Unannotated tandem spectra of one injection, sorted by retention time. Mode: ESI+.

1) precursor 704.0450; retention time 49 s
645.0176 = 10%
644.0104 = 100%
622.0244 = 5%
602.0323 = 20%

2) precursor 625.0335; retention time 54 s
623.0316 = 18%
622.0286 = 100%
540.0057 = 12%
477.9893 = 4%

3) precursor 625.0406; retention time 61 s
623.0312 = 17%
622.0286 = 100%
540.0066 = 11%
477.9898 = 4%

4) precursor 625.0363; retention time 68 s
623.0318 = 17%
622.0289 = 100%
540.0066 = 12%
477.9894 = 4%

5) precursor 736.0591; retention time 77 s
645.0128 = 11%
644.0092 = 100%
623.0330 = 7%
622.0292 = 69%
377.0157 = 25%
149.0121 = 5%
131.0013 = 38%
115.0373 = 17%
112.9888 = 8%

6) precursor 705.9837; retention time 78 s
705.9847 = 32%
685.9700 = 5%
645.0154 = 8%
644.0103 = 100%
603.0265 = 7%
602.0184 = 23%

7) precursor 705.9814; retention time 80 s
705.9876 = 25%
645.0136 = 16%
644.0092 = 100%
622.0277 = 4%
602.0195 = 9%
138.0515 = 6%

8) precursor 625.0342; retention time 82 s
623.0317 = 18%
622.0284 = 100%
540.0063 = 12%
477.9895 = 4%

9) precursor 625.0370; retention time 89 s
623.0319 = 18%
622.0290 = 100%
540.0062 = 12%
477.9894 = 4%

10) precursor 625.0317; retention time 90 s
623.0317 = 17%
622.0284 = 100%
540.0060 = 11%
477.9896 = 4%

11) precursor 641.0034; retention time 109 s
602.0231 = 100%

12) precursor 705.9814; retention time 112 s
705.9768 = 41%
646.0206 = 6%
645.0106 = 9%
644.0101 = 100%
622.0283 = 5%
602.0294 = 20%
582.0140 = 6%
84.9610 = 6%

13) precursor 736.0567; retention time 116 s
645.0185 = 24%
644.0110 = 100%
623.0344 = 11%
622.0289 = 50%
602.0276 = 8%
377.0229 = 16%
149.0125 = 10%
131.0025 = 38%
98.9725 = 6%

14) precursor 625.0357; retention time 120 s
623.0317 = 17%
622.0284 = 100%
540.0059 = 12%
477.9887 = 4%

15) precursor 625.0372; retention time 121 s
623.0317 = 17%
622.0288 = 100%
540.0055 = 12%
477.9897 = 5%

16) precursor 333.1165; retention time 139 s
275.1115 = 5%
205.1042 = 10%
204.1027 = 85%
188.1764 = 16%
173.1253 = 5%
171.1494 = 12%
148.0485 = 15%
147.0437 = 100%
137.0592 = 6%
119.0482 = 18%

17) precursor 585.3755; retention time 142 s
585.3761 = 100%
558.0168 = 34%
402.2118 = 8%
386.2760 = 7%
385.2636 = 24%
284.1872 = 23%
203.1107 = 6%
202.1084 = 54%
123.1157 = 13%
102.0915 = 53%

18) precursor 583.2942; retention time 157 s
583.2939 = 100%
558.0181 = 9%
525.2899 = 13%
423.2085 = 2%
358.9914 = 4%
297.1321 = 2%
287.0169 = 2%
285.0219 = 7%
156.0107 = 6%
108.0454 = 2%

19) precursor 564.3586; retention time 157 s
285.0207 = 74%
156.0114 = 100%
133.0862 = 4%
108.0447 = 9%

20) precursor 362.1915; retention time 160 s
362.1923 = 100%
359.6891 = 11%
277.0894 = 5%
219.1780 = 5%
202.1065 = 5%
189.0434 = 11%
145.0182 = 5%
133.0842 = 5%
107.0474 = 5%
89.0610 = 7%

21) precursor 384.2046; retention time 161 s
384.2042 = 100%
381.6974 = 4%
313.2105 = 2%
251.0810 = 2%
233.0691 = 4%
189.0447 = 3%
177.1118 = 3%
151.0399 = 2%
133.0863 = 3%
89.0581 = 2%

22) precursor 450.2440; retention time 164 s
450.2439 = 100%
448.2337 = 1%
447.7364 = 4%
447.2347 = 6%
277.0974 = 1%
233.0674 = 1%
177.1124 = 2%
166.0887 = 1%
133.0865 = 4%
89.0615 = 4%

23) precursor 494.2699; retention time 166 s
494.2696 = 100%
492.2682 = 1%
491.7639 = 2%
491.2603 = 3%
177.1118 = 1%
133.0870 = 1%
89.0596 = 1%

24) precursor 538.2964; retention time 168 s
538.2961 = 100%
536.2922 = 1%
535.7881 = 1%
535.2878 = 3%
177.1097 = 1%
144.0775 = 1%
133.0853 = 1%
89.0601 = 1%

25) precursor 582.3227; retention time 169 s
582.3222 = 100%
580.3174 = 1%
579.8131 = 1%
579.3147 = 2%
177.1126 = 1%
144.0770 = 1%
133.0863 = 2%
89.0607 = 1%

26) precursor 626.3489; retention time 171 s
626.3484 = 100%
624.0341 = 13%
623.0320 = 51%
622.0261 = 2%
541.0084 = 6%
177.1124 = 2%
133.0868 = 4%
89.0605 = 3%

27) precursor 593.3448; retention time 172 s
591.3171 = 19%
467.2404 = 9%
466.2335 = 10%
344.1695 = 24%
343.1657 = 100%

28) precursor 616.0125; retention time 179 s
614.3313 = 33%
613.9952 = 41%
540.0010 = 20%
177.1099 = 46%
166.0885 = 28%
144.0760 = 43%
133.0850 = 100%
124.0791 = 22%
102.0671 = 27%
89.0592 = 67%

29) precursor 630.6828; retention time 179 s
630.6769 = 100%
629.0021 = 7%
628.6714 = 8%
387.1873 = 4%
177.1103 = 9%
166.0874 = 6%
144.0750 = 10%
133.0843 = 17%
124.0799 = 3%
89.0591 = 13%

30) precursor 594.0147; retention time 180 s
592.3127 = 8%
591.3120 = 16%
468.2377 = 5%
467.2314 = 8%
345.1687 = 7%
344.1672 = 27%
343.1628 = 100%
133.0847 = 15%
124.0794 = 5%
89.0596 = 11%

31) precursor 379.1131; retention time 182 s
379.1126 = 100%
278.0895 = 6%
241.1512 = 7%
202.1075 = 7%
199.0602 = 6%
151.0386 = 8%
145.0465 = 5%
143.0945 = 5%
130.9984 = 12%
123.1198 = 6%

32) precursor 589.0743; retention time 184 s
343.1571 = 18%
177.1088 = 56%
166.0868 = 16%
144.0736 = 29%
133.0828 = 100%
124.0777 = 32%
102.0655 = 37%
89.0580 = 87%
80.0531 = 18%
73.0273 = 18%

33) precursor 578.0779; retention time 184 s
177.1082 = 37%
166.0867 = 15%
151.0356 = 24%
146.0898 = 14%
144.0740 = 18%
133.0830 = 100%
124.0775 = 35%
102.0653 = 36%
89.0584 = 69%
73.0275 = 14%

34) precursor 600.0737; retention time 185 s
600.0693 = 96%
177.1085 = 54%
166.0853 = 22%
146.0902 = 15%
144.0739 = 31%
133.0834 = 100%
124.0782 = 35%
102.0652 = 36%
89.0581 = 87%
73.0274 = 17%

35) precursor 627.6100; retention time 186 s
624.0213 = 22%
177.1104 = 52%
166.0880 = 30%
146.0917 = 16%
144.0760 = 37%
133.0846 = 100%
124.0788 = 31%
102.0665 = 21%
89.0591 = 76%
73.0278 = 14%

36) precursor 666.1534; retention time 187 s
221.1410 = 10%
177.1146 = 37%
166.0932 = 16%
146.0958 = 15%
144.0790 = 21%
133.0879 = 100%
124.0827 = 32%
102.0696 = 28%
89.0614 = 60%
80.0559 = 11%

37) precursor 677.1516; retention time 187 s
188.1058 = 13%
177.1145 = 42%
166.0928 = 17%
146.0956 = 14%
144.0795 = 20%
133.0880 = 100%
124.0824 = 32%
102.0692 = 29%
89.0612 = 60%
80.0560 = 12%

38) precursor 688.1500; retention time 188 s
688.1448 = 89%
177.1146 = 50%
166.0925 = 15%
146.0954 = 17%
144.0787 = 19%
133.0879 = 100%
124.0821 = 33%
102.0693 = 30%
89.0613 = 62%
87.0453 = 15%

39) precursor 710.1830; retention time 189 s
177.1155 = 48%
166.0927 = 14%
151.0420 = 13%
146.0963 = 17%
144.0795 = 22%
133.0885 = 100%
124.0827 = 31%
102.0696 = 28%
89.0619 = 70%
87.0459 = 15%

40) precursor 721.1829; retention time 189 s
188.1061 = 14%
177.1151 = 52%
166.0932 = 17%
146.0965 = 18%
144.0796 = 22%
133.0885 = 100%
124.0832 = 32%
102.0699 = 28%
89.0617 = 62%
87.0458 = 12%

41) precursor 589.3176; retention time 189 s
466.2397 = 24%
465.2329 = 42%
464.2268 = 50%
177.1155 = 54%
144.0796 = 24%
133.0884 = 100%
124.0833 = 35%
102.0697 = 31%
89.0619 = 76%
73.0304 = 20%

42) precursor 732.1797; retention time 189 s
732.1747 = 100%
221.1430 = 15%
177.1151 = 46%
166.0922 = 15%
146.0965 = 17%
144.0802 = 20%
133.0885 = 83%
124.0829 = 30%
102.0694 = 24%
89.0619 = 49%

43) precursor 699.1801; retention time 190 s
177.1156 = 42%
166.0930 = 21%
151.0419 = 54%
146.0969 = 17%
144.0797 = 27%
137.0637 = 14%
133.0885 = 100%
124.0835 = 25%
102.0700 = 35%
89.0617 = 64%

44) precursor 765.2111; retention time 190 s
221.1427 = 14%
177.1153 = 52%
166.0933 = 19%
146.0967 = 18%
144.0800 = 19%
133.0884 = 100%
124.0831 = 27%
102.0697 = 28%
89.0615 = 60%
87.0460 = 12%

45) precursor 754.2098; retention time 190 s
188.1059 = 12%
177.1153 = 44%
166.0927 = 18%
146.0963 = 19%
144.0790 = 20%
133.0884 = 100%
124.0831 = 29%
102.0694 = 26%
89.0617 = 58%
87.0466 = 14%

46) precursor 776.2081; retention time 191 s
776.2008 = 100%
221.1427 = 12%
177.1154 = 44%
166.0928 = 17%
146.0965 = 16%
144.0794 = 16%
133.0883 = 82%
124.0826 = 27%
102.0696 = 20%
89.0615 = 43%

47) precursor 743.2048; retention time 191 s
221.1429 = 12%
177.1154 = 49%
155.1022 = 14%
151.0415 = 18%
146.0962 = 18%
144.0794 = 16%
133.0882 = 100%
124.0832 = 22%
102.0696 = 31%
89.0619 = 56%

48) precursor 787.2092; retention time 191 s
787.2087 = 100%
188.1067 = 11%
177.1149 = 48%
166.0933 = 13%
146.0963 = 15%
144.0799 = 16%
133.0882 = 93%
124.0829 = 31%
102.0697 = 22%
89.0617 = 49%

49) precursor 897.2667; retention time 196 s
221.1361 = 17%
177.1102 = 54%
166.0881 = 12%
155.0974 = 12%
146.0918 = 18%
144.0750 = 18%
133.0846 = 100%
124.0794 = 23%
102.0672 = 27%
89.0591 = 52%

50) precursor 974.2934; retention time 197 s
974.2851 = 100%
221.1328 = 17%
177.1083 = 41%
175.0924 = 10%
146.0901 = 13%
144.0740 = 15%
133.0833 = 71%
124.0784 = 18%
102.0649 = 11%
89.0583 = 37%

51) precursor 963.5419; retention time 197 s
963.5285 = 89%
221.1357 = 17%
177.1085 = 49%
166.0865 = 15%
146.0911 = 19%
144.0735 = 17%
133.0834 = 100%
124.0787 = 21%
89.0579 = 48%
87.0430 = 19%

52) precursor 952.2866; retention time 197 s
221.1345 = 15%
188.0999 = 12%
177.1083 = 68%
146.0909 = 18%
144.0746 = 16%
133.0828 = 100%
124.0773 = 22%
102.0653 = 20%
89.0587 = 44%
87.0423 = 19%

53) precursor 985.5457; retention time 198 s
985.5388 = 82%
188.1000 = 13%
177.1087 = 56%
166.0873 = 12%
146.0901 = 16%
144.0744 = 12%
133.0830 = 100%
124.0788 = 14%
102.0656 = 17%
89.0580 = 42%

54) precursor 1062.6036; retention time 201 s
865.7852 = 24%
690.3769 = 24%
595.1860 = 29%
366.1360 = 24%
186.0751 = 25%
151.0389 = 63%
147.0470 = 22%
138.0531 = 36%
133.0855 = 100%
89.0603 = 28%

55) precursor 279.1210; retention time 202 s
234.0812 = 9%
233.0815 = 40%
218.0569 = 6%
205.0850 = 49%
190.0603 = 25%
177.0888 = 10%
173.0592 = 25%
159.0796 = 9%
151.0385 = 100%
145.0657 = 17%

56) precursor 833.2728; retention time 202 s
682.2281 = 7%
681.2271 = 26%
557.1816 = 7%
403.1120 = 8%
325.1069 = 7%
177.1089 = 6%
153.0537 = 28%
152.0413 = 17%
151.0383 = 100%
133.0857 = 14%

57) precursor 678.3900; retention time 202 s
188.1018 = 17%
177.1112 = 51%
166.0888 = 28%
151.0388 = 35%
144.0759 = 28%
133.0856 = 100%
124.0798 = 30%
102.0669 = 30%
89.0593 = 57%
73.0294 = 15%

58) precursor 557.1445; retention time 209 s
555.1611 = 9%
433.0889 = 24%
363.1685 = 17%
283.0624 = 10%
281.0455 = 29%
177.1120 = 13%
152.0424 = 13%
151.0390 = 100%
102.0682 = 9%
89.0603 = 16%

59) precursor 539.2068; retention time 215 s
349.1424 = 26%
347.1288 = 28%
335.1267 = 30%
333.1113 = 28%
321.1136 = 44%
317.1167 = 35%
191.0704 = 55%
175.0752 = 31%
151.0395 = 100%
137.0599 = 75%

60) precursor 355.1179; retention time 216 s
353.1553 = 22%
312.1021 = 33%
297.0746 = 17%
295.0953 = 15%
267.0999 = 16%
203.0695 = 84%
175.0766 = 50%
151.0397 = 100%
143.0493 = 16%
137.0593 = 19%

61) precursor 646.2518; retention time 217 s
335.1272 = 19%
333.1133 = 11%
321.1124 = 14%
299.1265 = 7%
298.1161 = 19%
297.1125 = 100%
201.0914 = 15%
187.0759 = 14%
175.0754 = 8%
137.0601 = 19%

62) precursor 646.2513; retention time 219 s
335.1273 = 19%
333.1122 = 12%
321.1134 = 15%
299.1256 = 8%
298.1151 = 19%
297.1127 = 100%
201.0907 = 17%
187.0750 = 16%
175.0755 = 8%
137.0597 = 19%

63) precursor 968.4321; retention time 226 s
968.4304 = 23%
825.4084 = 5%
824.4053 = 15%
823.4001 = 54%
822.3973 = 100%
820.3718 = 5%
613.2906 = 4%
465.2379 = 8%
396.1855 = 17%
147.0444 = 8%

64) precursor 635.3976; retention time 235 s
635.3992 = 100%
564.3820 = 8%
563.3765 = 25%
299.1373 = 3%
277.0932 = 3%
151.0382 = 4%
144.0793 = 3%
137.0626 = 3%
133.0852 = 3%
89.0609 = 4%

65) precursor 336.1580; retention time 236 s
162.0674 = 6%
138.0500 = 24%
137.0552 = 6%
136.0526 = 100%
124.1135 = 53%
123.1173 = 5%

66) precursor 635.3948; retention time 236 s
635.3976 = 100%
564.3826 = 18%
563.3743 = 31%
445.1488 = 7%
181.0492 = 5%
177.1104 = 6%
166.0925 = 5%
155.0992 = 6%
133.0852 = 10%

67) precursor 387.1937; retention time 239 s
332.1357 = 9%
331.1327 = 47%
275.0669 = 18%
232.0809 = 6%
231.0771 = 11%
227.0472 = 9%
176.0157 = 5%
175.0155 = 100%
147.1158 = 4%
83.0501 = 6%

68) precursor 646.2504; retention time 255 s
335.1283 = 33%
333.1114 = 33%
321.1114 = 27%
299.1281 = 20%
298.1165 = 20%
297.1126 = 100%
201.0909 = 52%
187.0754 = 42%
175.0762 = 21%
137.0602 = 29%

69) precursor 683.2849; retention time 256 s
358.1375 = 21%
357.1330 = 77%
329.1396 = 19%
327.1603 = 29%
311.1282 = 100%
234.0858 = 16%
233.0815 = 78%
203.1062 = 27%
151.0757 = 36%
137.0603 = 44%

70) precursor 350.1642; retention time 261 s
316.0632 = 17%
298.0508 = 19%
207.1379 = 13%
179.0012 = 19%
175.1124 = 51%
160.9912 = 36%
159.0407 = 17%
147.9828 = 12%
137.0594 = 100%
133.0637 = 22%

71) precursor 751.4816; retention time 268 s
751.4807 = 100%
679.4537 = 8%
133.0857 = 3%

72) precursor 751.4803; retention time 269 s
751.4794 = 100%
680.4655 = 7%
679.4624 = 11%
498.2775 = 3%
151.0397 = 7%

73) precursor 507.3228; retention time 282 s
507.3165 = 14%
504.8144 = 5%
385.2553 = 10%
384.2513 = 55%
383.2461 = 100%
382.2406 = 8%
159.0791 = 4%
137.0602 = 4%

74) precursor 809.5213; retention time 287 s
809.5211 = 100%
737.5039 = 4%
622.0262 = 4%

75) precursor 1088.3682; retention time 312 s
645.0150 = 13%
644.0125 = 100%
485.3592 = 6%
469.3566 = 5%
468.3540 = 20%
467.3488 = 76%

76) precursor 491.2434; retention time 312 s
299.1264 = 12%
205.1223 = 13%
189.0906 = 18%
175.0790 = 11%
163.0746 = 9%
159.0823 = 11%
155.0150 = 7%
138.0637 = 11%
137.0602 = 100%
130.0859 = 6%

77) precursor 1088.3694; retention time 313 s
645.0143 = 17%
644.0103 = 100%
469.3661 = 4%
468.3548 = 23%
467.3491 = 79%

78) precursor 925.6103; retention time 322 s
925.6096 = 31%
924.0082 = 11%
923.0125 = 20%
922.0063 = 100%
55.0853 = 5%

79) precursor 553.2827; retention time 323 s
553.2805 = 100%
550.6201 = 2%
535.2664 = 2%
526.2826 = 4%
525.2859 = 3%
510.2597 = 2%
509.2544 = 12%
508.2412 = 2%
465.2325 = 4%
453.2635 = 3%

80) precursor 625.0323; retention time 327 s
623.0316 = 17%
622.0288 = 100%
540.0065 = 11%
477.9903 = 4%

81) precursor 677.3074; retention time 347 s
677.3110 = 42%
556.3282 = 6%
352.1619 = 16%
351.1571 = 100%
350.1458 = 12%
349.1410 = 45%
214.0945 = 5%
213.0887 = 16%
159.0427 = 33%

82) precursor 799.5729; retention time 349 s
745.5403 = 4%
728.5326 = 5%
727.5254 = 10%
709.5231 = 4%
373.2721 = 11%
356.2667 = 27%
355.2640 = 100%
337.2514 = 6%
245.1549 = 4%

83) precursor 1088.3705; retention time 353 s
645.0159 = 18%
644.0099 = 100%
469.3552 = 6%
468.3533 = 19%
467.3504 = 81%

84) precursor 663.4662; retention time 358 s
663.4635 = 100%
622.0264 = 7%
283.2604 = 8%
177.1171 = 5%

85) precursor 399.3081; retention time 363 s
399.3081 = 100%
373.9659 = 8%
355.9550 = 6%
149.9869 = 6%
133.9708 = 5%
131.9750 = 9%
119.9555 = 7%
117.9590 = 24%
116.9719 = 9%
115.9636 = 28%

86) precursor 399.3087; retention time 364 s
399.3080 = 100%
247.9357 = 4%
179.9770 = 4%
133.9717 = 6%
131.9738 = 4%
119.9562 = 6%
117.9597 = 20%
116.9724 = 4%
115.9635 = 34%
74.9396 = 5%

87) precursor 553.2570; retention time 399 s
553.2573 = 100%
551.6306 = 19%
550.6269 = 29%
419.1863 = 7%
298.3458 = 4%
142.9379 = 6%
119.0858 = 4%

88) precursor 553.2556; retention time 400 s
553.2573 = 100%
551.6323 = 20%
550.6295 = 45%
419.1875 = 5%
142.9408 = 8%

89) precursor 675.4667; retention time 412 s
675.4662 = 100%
637.3044 = 7%
581.2418 = 11%
508.5019 = 4%
469.1281 = 3%

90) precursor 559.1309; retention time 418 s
559.1307 = 100%
358.0715 = 3%
357.0686 = 3%
301.2112 = 3%
225.0611 = 3%
223.0624 = 5%

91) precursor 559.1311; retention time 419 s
559.1325 = 100%
358.0696 = 4%
357.0679 = 4%
283.0491 = 4%
223.0634 = 3%
133.0853 = 2%
123.0403 = 3%

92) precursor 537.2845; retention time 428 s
537.2852 = 100%
535.2681 = 42%
509.2947 = 10%
507.2671 = 6%
283.2796 = 7%
281.0569 = 6%
265.2522 = 6%
256.2644 = 7%
184.8940 = 9%
90.9777 = 8%

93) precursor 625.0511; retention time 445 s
623.0319 = 17%
622.0287 = 100%
540.0061 = 12%
477.9892 = 4%

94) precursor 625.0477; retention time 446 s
623.0316 = 17%
622.0286 = 100%
540.0067 = 12%
477.9898 = 4%

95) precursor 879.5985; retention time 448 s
879.6007 = 100%
877.5713 = 7%

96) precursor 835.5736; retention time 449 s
835.5727 = 100%
833.5528 = 5%

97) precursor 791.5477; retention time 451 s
791.5486 = 100%

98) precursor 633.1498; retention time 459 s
633.1494 = 100%
357.0674 = 7%
356.0710 = 5%
355.0689 = 3%
283.0506 = 2%
268.9970 = 3%
267.0001 = 2%
225.0389 = 3%
224.0676 = 3%
223.0655 = 3%

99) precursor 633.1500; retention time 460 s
633.1487 = 100%
356.0670 = 3%
355.0674 = 3%
333.1139 = 2%
281.0504 = 4%
279.2333 = 3%
209.0351 = 2%
184.8892 = 3%
144.0771 = 3%
131.0691 = 2%

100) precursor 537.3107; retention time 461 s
537.3106 = 100%
371.1632 = 5%
299.3091 = 5%
283.2809 = 6%
282.2749 = 15%
256.2654 = 4%
184.8912 = 4%

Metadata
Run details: a blank or control run
